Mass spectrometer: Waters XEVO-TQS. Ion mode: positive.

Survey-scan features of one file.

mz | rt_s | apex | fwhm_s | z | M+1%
284.109 | 361 | 3.2e6 | 10 | - | -
84.117 | 361 | 2.3e6 | 8 | - | -
122.927 | 362 | 3.7e6 | 15 | - | -
135.095 | 362 | 3.2e6 | 8 | - | -
149.248 | 362 | 2.8e6 | 13 | - | -
285.069 | 362 | 2.8e6 | 6 | - | -
136.824 | 363 | 5.0e6 | 47 | - | -
132.981 | 363 | 2.8e6 | 8 | - | -
325.089 | 363 | 2.8e6 | 7 | - | -
269.125 | 363 | 2.2e6 | 6 | - | -
59.844 | 364 | 4.9e6 | 34 | - | -
110.246 | 364 | 3.2e6 | 10 | - | -
205.538 | 364 | 2.2e6 | 9 | - | -
666.155 | 364 | 2.2e6 | 8 | - | -
325.153 | 365 | 3.2e6 | 9 | - | -
218.921 | 365 | 2.1e6 | 10 | - | -
134.902 | 366 | 3.7e6 | 19 | - | -
506.993 | 366 | 3.2e6 | 10 | - | -
118.892 | 367 | 4.1e6 | 23 | - | -
55.745 | 367 | 3.2e6 | 86 | - | -
506.801 | 367 | 3.1e6 | 10 | - | -
283.981 | 367 | 3.1e6 | 54 | - | -
69.002 | 367 | 3.0e6 | 12 | - | -
68.938 | 367 | 2.6e6 | 20 | - | -
666.475 | 367 | 2.2e6 | 9 | - | -
280.138 | 368 | 3.9e6 | 65 | - | -
471.074 | 368 | 2.8e6 | 11 | - | -
507.057 | 368 | 2.7e6 | 7 | - | -
68.682 | 368 | 2.7e6 | 9 | - | -
179.922 | 368 | 2.7e6 | 6 | - | -
148.863 | 368 | 2.7e6 | 7 | - | -
109.926 | 368 | 2.4e6 | 8 | - | -
84.181 | 369 | 3.2e6 | 18 | - | -
69.130 | 369 | 3.1e6 | 12 | - | -
148.927 | 369 | 3.0e6 | 60 | - | -
68.746 | 369 | 2.5e6 | 12 | - | -
506.865 | 369 | 2.4e6 | 11 | - | -
506.929 | 370 | 3.3e6 | 20 | - | -
507.377 | 370 | 3.2e6 | 9 | - | -
283.596 | 370 | 3.0e6 | 6 | - | -
84.117 | 370 | 2.9e6 | 12 | - | -
58.306 | 370 | 2.6e6 | 13 | - | -
94.876 | 370 | 2.6e6 | 10 | - | -
111.655 | 370 | 2.4e6 | 20 | - | -
155.139 | 371 | 4.5e6 | 5 | - | -
280.267 | 371 | 3.8e6 | 13 | - | -
507.185 | 371 | 3.7e6 | 9 | - | -
68.810 | 371 | 3.5e6 | 12 | - | -
69.194 | 371 | 3.4e6 | 11 | - | -
471.138 | 371 | 2.8e6 | 13 | - | -
259.199 | 371 | 2.8e6 | 13 | - | -
277.449 | 371 | 2.7e6 | 7 | - | -
88.920 | 371 | 2.5e6 | 9 | - | -
111.399 | 371 | 2.1e6 | 9 | - | -
507.249 | 372 | 3.4e6 | 18 | - | -
84.053 | 372 | 2.7e6 | 23 | - | -
268.548 | 372 | 2.5e6 | 7 | - | -
83.796 | 372 | 2.4e6 | 9 | - | -
180.051 | 372 | 2.4e6 | 9 | - | -
192.858 | 372 | 2.1e6 | 8 | - | -
471.394 | 373 | 3.3e6 | 8 | - | -
112.360 | 373 | 3.1e6 | 18 | - | -
259.328 | 373 | 2.6e6 | 9 | - | -
470.882 | 373 | 2.5e6 | 9 | - | -
57.730 | 373 | 2.4e6 | 5 | - | -
58.499 | 374 | 4.5e6 | 63 | - | -
83.924 | 374 | 4.0e6 | 10 | - | -
193.050 | 374 | 3.8e6 | 31 | - | -
276.809 | 374 | 3.8e6 | 18 | - | -
140.026 | 374 | 3.4e6 | 11 | - | -
283.724 | 374 | 3.0e6 | 15 | - | -
54.784 | 374 | 2.6e6 | 6 | - | -
152.706 | 375 | 5.2e6 | 64 | - | -
100.512 | 375 | 3.7e6 | 17 | - | -
132.853 | 375 | 3.3e6 | 35 | - | -
140.154 | 375 | 3.2e6 | 12 | - | -
133.237 | 375 | 3.1e6 | 14 | - | -
284.941 | 375 | 3.0e6 | 9 | - | -
471.331 | 375 | 2.9e6 | 10 | - | -
284.365 | 375 | 2.7e6 | 8 | - | -
148.607 | 375 | 2.2e6 | 15 | - | -
132.917 | 376 | 4.1e6 | 14 | - | -
135.159 | 376 | 3.5e6 | 13 | - | -
132.725 | 376 | 3.3e6 | 26 | - | -
55.040 | 376 | 3.0e6 | 13 | - | -
110.118 | 376 | 3.0e6 | 11 | - | -
630.558 | 376 | 2.4e6 | 11 | - | -
279.818 | 377 | 3.5e6 | 62 | - | -
55.232 | 377 | 3.4e6 | 16 | - | -
175.376 | 377 | 3.1e6 | 37 | - | -
294.930 | 377 | 3.0e6 | 12 | - | -
122.863 | 377 | 2.5e6 | 7 | - | -
183.637 | 378 | 3.7e6 | 8 | - | -
295.122 | 378 | 3.4e6 | 67 | - | -
55.296 | 378 | 3.3e6 | 10 | - | -
153.474 | 378 | 3.2e6 | 19 | - | -
118.700 | 378 | 3.0e6 | 15 | - | -
133.045 | 378 | 2.9e6 | 6 | - | -
295.058 | 379 | 3.6e6 | 57 | - | -
55.168 | 379 | 3.1e6 | 7 | - | -
666.283 | 379 | 3.1e6 | 7 | - | -
94.940 | 380 | 3.5e6 | 19 | - | -
268.484 | 380 | 3.3e6 | 22 | - | -
110.182 | 380 | 3.0e6 | 7 | - | -
174.671 | 380 | 2.9e6 | 5 | - | -
54.976 | 380 | 2.8e6 | 8 | - | -
94.812 | 380 | 2.5e6 | 7 | - | -
576.203 | 380 | 2.4e6 | 11 | - | -
183.573 | 381 | 4.2e6 | 25 | - | -
390.720 | 381 | 4.1e6 | 25 | - | -
219.177 | 381 | 3.8e6 | 21 | - | -
193.306 | 381 | 3.5e6 | 12 | - | -
140.282 | 381 | 2.8e6 | 13 | - | -
279.754 | 381 | 2.7e6 | 9 | - | -
148.863 | 381 | 2.5e6 | 7 | - | -
279.690 | 382 | 3.8e6 | 6 | - | -
149.120 | 382 | 3.6e6 | 4 | - | -
704.632 | 382 | 3.2e6 | 6 | - | -
280.331 | 382 | 3.0e6 | 8 | - | -
630.174 | 382 | 2.8e6 | 12 | - | -
279.882 | 382 | 2.6e6 | 11 | - | -
280.138 | 382 | 2.4e6 | 4 | - | -
218.921 | 382 | 2.3e6 | 6 | - | -
280.203 | 383 | 3.6e6 | 11 | - | -
55.616 | 383 | 2.8e6 | 8 | - | -
389.696 | 383 | 2.7e6 | 11 | - | -
546.944 | 383 | 2.4e6 | 9 | - | -
97.374 | 384 | 4.6e6 | 56 | - | -
111.719 | 384 | 4.4e6 | 9 | - | -
139.834 | 384 | 4.0e6 | 20 | - | -
219.241 | 384 | 3.4e6 | 14 | - | -
390.784 | 384 | 3.3e6 | 12 | - | -
390.848 | 384 | 3.2e6 | 13 | - | -
390.976 | 384 | 2.1e6 | 5 | - | -
118.892 | 385 | 4.5e6 | 18 | - | -
96.605 | 385 | 3.0e6 | 9 | - | -
125.424 | 385 | 2.8e6 | 17 | - | -
704.183 | 385 | 2.5e6 | 7 | - | -
136.504 | 386 | 4.5e6 | 5 | - | -
132.789 | 386 | 3.9e6 | 29 | - | -
630.366 | 386 | 3.7e6 | 16 | - | -
139.770 | 386 | 3.4e6 | 22 | - | -
139.642 | 386 | 3.0e6 | 13 | - | -
58.178 | 386 | 2.8e6 | 17 | - | -
139.577 | 387 | 4.0e6 | 29 | - | -
97.438 | 387 | 3.9e6 | 6 | - | -
139.898 | 387 | 3.4e6 | 13 | - | -
137.208 | 387 | 3.2e6 | 7 | - | -
118.764 | 387 | 3.2e6 | 15 | - | -
109.798 | 387 | 2.7e6 | 14 | - | -
391.296 | 387 | 2.3e6 | 10 | - | -
138.553 | 388 | 5.2e6 | 23 | - | -
148.991 | 388 | 4.8e6 | 80 | - | -
123.055 | 388 | 4.7e6 | 23 | - | -
122.735 | 388 | 4.5e6 | 38 | - | -
284.045 | 388 | 4.3e6 | 23 | - | -
123.183 | 388 | 4.1e6 | 26 | - | -
140.090 | 388 | 3.5e6 | 20 | - | -
139.962 | 388 | 3.5e6 | 21 | - | -
57.794 | 388 | 3.5e6 | 28 | - | -
57.986 | 388 | 3.2e6 | 18 | - | -
57.858 | 388 | 2.9e6 | 22 | - | -
135.351 | 388 | 2.8e6 | 9 | - | -
111.399 | 389 | 4.0e6 | 4 | - | -
123.119 | 389 | 3.9e6 | 35 | - | -
268.420 | 389 | 3.8e6 | 62 | - | -
622.428 | 389 | 3.2e6 | 8 | - | -
277.513 | 389 | 2.6e6 | 11 | - | -
284.237 | 390 | 4.7e6 | 71 | - | -
140.154 | 390 | 4.4e6 | 23 | - | -
267.652 | 390 | 3.7e6 | 62 | - | -
390.656 | 390 | 3.6e6 | 13 | - | -
490.154 | 391 | 5.1e6 | 16 | - | -
490.346 | 391 | 4.7e6 | 17 | - | -
193.242 | 391 | 3.9e6 | 20 | - | -
56.321 | 391 | 3.0e6 | 39 | - | -
133.173 | 391 | 3.0e6 | 41 | - | -
83.989 | 391 | 2.7e6 | 8 | - | -
96.669 | 392 | 4.2e6 | 36 | - | -
132.981 | 392 | 3.8e6 | 17 | - | -
489.834 | 392 | 3.4e6 | 8 | - | -
490.538 | 392 | 3.3e6 | 5 | - | -
490.282 | 393 | 4.6e6 | 14 | - | -
96.733 | 393 | 4.5e6 | 57 | - | -
123.311 | 393 | 4.2e6 | 23 | - | -
122.927 | 393 | 4.0e6 | 36 | - | -
489.962 | 393 | 3.7e6 | 8 | - | -
295.314 | 393 | 3.4e6 | 25 | - | -
704.055 | 393 | 3.0e6 | 6 | - | -
283.981 | 394 | 4.9e6 | 56 | - | -
122.863 | 394 | 4.0e6 | 17 | - | -
97.310 | 395 | 4.8e6 | 69 | - | -
122.799 | 395 | 4.6e6 | 30 | - | -
122.991 | 395 | 4.2e6 | 19 | - | -
123.247 | 395 | 4.2e6 | 24 | - | -
490.474 | 395 | 4.1e6 | 8 | - | -
68.105 | 395 | 3.9e6 | 19 | - | -
490.410 | 395 | 3.6e6 | 12 | - | -
704.568 | 395 | 3.1e6 | 5 | - | -
193.178 | 395 | 2.9e6 | 11 | - | -
284.173 | 396 | 4.8e6 | 46 | - | -
68.041 | 396 | 4.7e6 | 15 | - | -
174.799 | 396 | 3.9e6 | 31 | - | -
490.026 | 396 | 3.4e6 | 10 | - | -
294.866 | 396 | 3.2e6 | 13 | - | -
295.250 | 396 | 3.1e6 | 23 | - | -
193.370 | 396 | 2.9e6 | 16 | - | -
283.660 | 397 | 5.0e6 | 43 | - | -
174.607 | 397 | 4.4e6 | 11 | - | -
153.474 | 397 | 3.6e6 | 10 | - | -
173.903 | 397 | 3.4e6 | 8 | - | -
68.169 | 397 | 3.4e6 | 12 | - | -
125.809 | 397 | 3.2e6 | 12 | - | -
294.994 | 397 | 3.2e6 | 17 | - | -
110.118 | 397 | 3.1e6 | 25 | - | -
226.221 | 397 | 3.0e6 | 7 | - | -
68.233 | 397 | 2.8e6 | 17 | - | -
125.424 | 398 | 5.0e6 | 13 | - | -
226.157 | 398 | 4.1e6 | 16 | - | -
126.193 | 398 | 3.8e6 | 11 | - | -
126.321 | 398 | 3.5e6 | 12 | - | -
280.138 | 398 | 3.5e6 | 25 | - | -
136.760 | 398 | 3.5e6 | 14 | - | -
67.913 | 398 | 3.3e6 | 10 | - | -
226.349 | 398 | 3.3e6 | 12 | - | -
132.917 | 398 | 3.1e6 | 7 | - | -
135.095 | 399 | 5.1e6 | 70 | - | -
226.285 | 399 | 4.9e6 | 12 | - | -
108.709 | 399 | 4.8e6 | 58 | - | -
109.414 | 399 | 3.5e6 | 12 | - | -
152.578 | 399 | 3.5e6 | 84 | - | -
511.987 | 399 | 3.3e6 | 12 | - | -
58.050 | 399 | 3.0e6 | 32 | - | -
284.301 | 400 | 4.9e6 | 37 | - | -
193.050 | 400 | 4.3e6 | 12 | - | -
306.328 | 400 | 4.0e6 | 36 | - | -
490.218 | 400 | 3.8e6 | 16 | - | -
226.093 | 400 | 3.7e6 | 15 | - | -
67.849 | 400 | 3.5e6 | 14 | - | -
55.616 | 400 | 3.3e6 | 11 | - | -
284.109 | 401 | 4.8e6 | 56 | - | -
283.916 | 401 | 3.9e6 | 44 | - | -
280.010 | 401 | 3.7e6 | 12 | - | -
490.602 | 401 | 3.4e6 | 7 | - | -
294.930 | 401 | 3.2e6 | 22 | - | -
95.068 | 401 | 2.6e6 | 6 | - | -
205.602 | 402 | 3.9e6 | 16 | - | -
68.298 | 402 | 3.5e6 | 12 | - | -
59.844 | 402 | 3.4e6 | 15 | - | -
194.203 | 402 | 3.2e6 | 7 | - | -
284.045 | 403 | 4.9e6 | 38 | - | -
283.852 | 403 | 4.3e6 | 38 | - | -
96.605 | 403 | 3.2e6 | 21 | - | -
110.054 | 403 | 3.0e6 | 14 | - | -
305.816 | 404 | 4.4e6 | 31 | - | -
284.493 | 404 | 3.8e6 | 9 | - | -
118.828 | 404 | 3.4e6 | 16 | - | -
280.075 | 404 | 3.3e6 | 23 | - | -
132.853 | 404 | 3.0e6 | 11 | - | -
193.114 | 404 | 2.8e6 | 20 | - | -
148.927 | 404 | 2.7e6 | 11 | - | -
152.514 | 405 | 5.3e6 | 49 | - | -
512.243 | 405 | 4.1e6 | 7 | - | -
225.965 | 405 | 4.1e6 | 15 | - | -
226.221 | 405 | 3.8e6 | 8 | - | -
110.182 | 405 | 3.8e6 | 12 | - | -
126.001 | 405 | 3.7e6 | 5 | - | -
192.922 | 405 | 3.6e6 | 20 | - | -
279.754 | 405 | 3.6e6 | 4 | - | -
126.257 | 405 | 3.5e6 | 19 | - | -
57.858 | 405 | 3.1e6 | 12 | - | -
138.553 | 405 | 2.9e6 | 11 | - | -
132.725 | 405 | 2.8e6 | 10 | - | -
109.350 | 406 | 4.6e6 | 65 | - | -
305.624 | 406 | 4.6e6 | 24 | - | -
108.645 | 406 | 4.3e6 | 57 | - | -
283.724 | 406 | 3.6e6 | 37 | - | -
67.785 | 406 | 3.5e6 | 18 | - | -
192.986 | 406 | 3.2e6 | 25 | - | -
136.632 | 406 | 3.1e6 | 15 | - | -
173.839 | 406 | 2.8e6 | 8 | - | -
69.899 | 406 | 2.5e6 | 9 | - | -
268.420 | 407 | 4.9e6 | 74 | - | -
134.646 | 407 | 4.4e6 | 50 | - | -
280.203 | 407 | 3.6e6 | 28 | - | -
295.186 | 407 | 3.4e6 | 101 | - | -
666.155 | 407 | 3.2e6 | 6 | - | -
124.592 | 407 | 3.1e6 | 5 | - | -
83.348 | 407 | 3.1e6 | 7 | - | -
392.961 | 407 | 2.5e6 | 10 | - | -
56.065 | 408 | 5.2e6 | 55 | - | -
175.312 | 408 | 3.9e6 | 10 | - | -
280.331 | 408 | 3.6e6 | 15 | - | -
133.237 | 408 | 3.0e6 | 13 | - | -
136.504 | 408 | 2.8e6 | 11 | - | -
284.365 | 409 | 4.8e6 | 42 | - | -
60.100 | 409 | 4.2e6 | 42 | - | -
529.978 | 409 | 4.0e6 | 16 | - | -
137.080 | 409 | 3.9e6 | 24 | - | -
174.095 | 409 | 3.8e6 | 20 | - | -
135.351 | 409 | 3.6e6 | 30 | - | -
167.563 | 409 | 3.4e6 | 25 | - | -
174.223 | 409 | 3.4e6 | 20 | - | -
137.336 | 409 | 2.9e6 | 9 | - | -
173.967 | 409 | 2.8e6 | 5 | - | -
176.913 | 409 | 2.7e6 | 15 | - | -
284.429 | 410 | 3.7e6 | 21 | - | -
666.475 | 410 | 3.2e6 | 13 | - | -
295.314 | 410 | 2.9e6 | 16 | - | -
144.893 | 410 | 2.8e6 | 8 | - | -
122.863 | 410 | 2.8e6 | 5 | - | -
206.242 | 411 | 3.9e6 | 16 | - | -
530.298 | 411 | 3.3e6 | 4 | - | -
545.984 | 411 | 3.3e6 | 10 | - | -
295.058 | 411 | 2.9e6 | 11 | - | -
109.990 | 411 | 2.9e6 | 5 | - | -
132.981 | 411 | 2.5e6 | 6 | - | -
135.223 | 412 | 4.7e6 | 74 | - | -
135.479 | 412 | 3.9e6 | 9 | - | -
137.208 | 412 | 3.7e6 | 7 | - | -
546.496 | 412 | 3.4e6 | 9 | - | -
136.824 | 412 | 3.2e6 | 12 | - | -
122.991 | 412 | 3.1e6 | 10 | - | -
546.304 | 412 | 3.0e6 | 14 | - | -
666.539 | 412 | 2.7e6 | 6 | - | -
118.636 | 412 | 2.5e6 | 9 | - | -
306.200 | 413 | 4.2e6 | 47 | - | -
174.031 | 413 | 3.9e6 | 9 | - | -
556.932 | 413 | 3.0e6 | 10 | - | -
593.873 | 414 | 5.1e6 | 11 | - | -
306.136 | 414 | 4.7e6 | 35 | - | -
134.710 | 414 | 4.6e6 | 63 | - | -
280.267 | 414 | 3.6e6 | 18 | - | -
149.120 | 414 | 3.6e6 | 16 | - | -
112.104 | 414 | 3.4e6 | 19 | - | -
68.938 | 414 | 3.3e6 | 11 | - | -
147.006 | 414 | 3.2e6 | 7 | - | -
219.049 | 414 | 3.2e6 | 10 | - | -
148.735 | 414 | 3.2e6 | 18 | - | -
592.849 | 415 | 4.9e6 | 21 | - | -
135.287 | 415 | 4.4e6 | 52 | - | -
305.688 | 415 | 3.7e6 | 9 | - | -
556.996 | 415 | 3.6e6 | 11 | - | -
134.582 | 415 | 3.4e6 | 30 | - | -
137.016 | 415 | 3.3e6 | 33 | - | -
133.301 | 415 | 2.8e6 | 4 | - | -
557.188 | 416 | 4.4e6 | 12 | - | -
306.008 | 416 | 4.3e6 | 55 | - | -
174.863 | 416 | 3.5e6 | 11 | - | -
193.242 | 416 | 2.8e6 | 13 | - | -
218.985 | 416 | 2.7e6 | 13 | - | -
594.322 | 416 | 2.7e6 | 9 | - | -
592.721 | 417 | 3.7e6 | 9 | - | -
705.144 | 417 | 3.5e6 | 14 | - | -
557.060 | 417 | 3.4e6 | 13 | - | -
557.124 | 417 | 3.4e6 | 6 | - | -
535.228 | 417 | 3.4e6 | 12 | - | -
557.252 | 417 | 3.3e6 | 7 | - | -
393.153 | 417 | 3.0e6 | 7 | - | -
99.679 | 417 | 2.8e6 | 9 | - | -
134.838 | 418 | 5.1e6 | 69 | - | -
593.681 | 418 | 4.7e6 | 11 | - | -
306.264 | 418 | 4.3e6 | 34 | - | -
530.362 | 418 | 4.1e6 | 18 | - | -
96.669 | 418 | 3.9e6 | 11 | - | -
206.370 | 418 | 3.6e6 | 7 | - | -
530.426 | 418 | 3.2e6 | 18 | - | -
593.937 | 418 | 3.2e6 | 10 | - | -
99.807 | 418 | 3.2e6 | 13 | - | -
243.127 | 418 | 3.0e6 | 12 | - | -
593.809 | 419 | 4.8e6 | 10 | - | -
556.868 | 419 | 4.6e6 | 12 | - | -
530.170 | 419 | 4.1e6 | 16 | - | -
557.316 | 419 | 4.0e6 | 4 | - | -
530.298 | 419 | 3.8e6 | 9 | - | -
177.041 | 419 | 3.3e6 | 7 | - | -
55.681 | 419 | 3.3e6 | 16 | - | -
206.306 | 419 | 2.6e6 | 12 | - | -
58.499 | 420 | 4.8e6 | 38 | - | -
534.716 | 420 | 4.6e6 | 12 | - | -
175.312 | 420 | 4.5e6 | 9 | - | -
530.554 | 420 | 4.4e6 | 19 | - | -
305.880 | 420 | 4.4e6 | 46 | - | -
305.944 | 420 | 4.3e6 | 46 | - | -
546.112 | 420 | 4.1e6 | 21 | - | -
305.752 | 420 | 3.5e6 | 46 | - | -
206.050 | 421 | 5.2e6 | 13 | - | -
592.785 | 421 | 5.2e6 | 11 | - | -
534.587 | 421 | 5.1e6 | 17 | - | -
534.203 | 421 | 5.1e6 | 25 | - | -
534.651 | 421 | 4.1e6 | 13 | - | -
280.331 | 421 | 3.8e6 | 6 | - | -
534.780 | 421 | 3.6e6 | 8 | - | -
546.368 | 421 | 3.3e6 | 10 | - | -
132.725 | 421 | 3.2e6 | 11 | - | -
704.888 | 422 | 4.5e6 | 8 | - | -
533.947 | 422 | 4.5e6 | 21 | - | -
132.789 | 422 | 3.7e6 | 20 | - | -
553.154 | 422 | 3.6e6 | 15 | - | -
112.040 | 422 | 3.5e6 | 15 | - | -
